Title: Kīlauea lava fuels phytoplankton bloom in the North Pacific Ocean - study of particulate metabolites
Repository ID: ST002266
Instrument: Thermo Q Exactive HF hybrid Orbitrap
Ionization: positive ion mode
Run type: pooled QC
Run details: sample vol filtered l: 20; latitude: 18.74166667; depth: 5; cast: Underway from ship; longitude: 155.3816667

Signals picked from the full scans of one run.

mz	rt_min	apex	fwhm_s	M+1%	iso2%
164.067	0.52	5.8e5	1	-	-
174.953	0.53	8.7e5	3	-	-
149.940	0.53	8.6e5	3	-	-
200.972	0.53	8.5e5	3	6	-
137.988	0.53	8.3e5	3	-	-
114.972	0.53	7.1e5	3	-	-
141.051	0.53	5.7e5	1	-	-
189.959	0.53	4.8e5	3	-	-
195.994	0.53	4.1e5	3	-	-
111.985	0.53	3.6e5	3	-	-
111.092	0.53	2.8e5	2	-	-
152.995	0.53	2.8e5	3	-	-
90.948	0.53	2.3e5	3	-	-
96.961	0.53	2.3e5	2	-	-
167.999	0.53	2.0e5	3	-	-
191.956	0.53	1.7e5	3	-	-
169.998	0.53	1.6e5	3	-	-
126.956	0.53	1.6e5	3	-	-
109.076	0.53	1.4e5	4	-	-
135.945	0.53	1.2e5	2	-	-
112.087	0.53	1.1e5	2	-	-
184.961	0.53	9.9e4	3	-	-
217.954	0.53	8.8e4	3	-	-
303.884	0.53	8.1e4	3	-	-
97.077	0.53	7.6e4	2	-	-
278.891	0.53	7.5e4	3	-	-
294.863	0.53	7.3e4	2	-	-
151.098	0.53	7.2e4	3	-	-
293.855	0.53	7.1e4	2	-	-
275.889	0.53	6.1e4	3	-	-
153.114	0.53	5.5e4	1	-	-
160.987	0.53	5.4e4	3	-	-
105.954	0.53	5.3e4	3	-	-
168.940	0.53	4.9e4	3	-	-
125.082	0.53	4.8e4	4	-	-
135.992	0.53	4.6e4	2	-	-
224.992	0.53	4.4e4	2	-	-
221.994	0.53	3.5e4	2	-	-
122.019	0.53	4.4e5	2	-	-
165.983	0.53	4.0e5	3	-	-
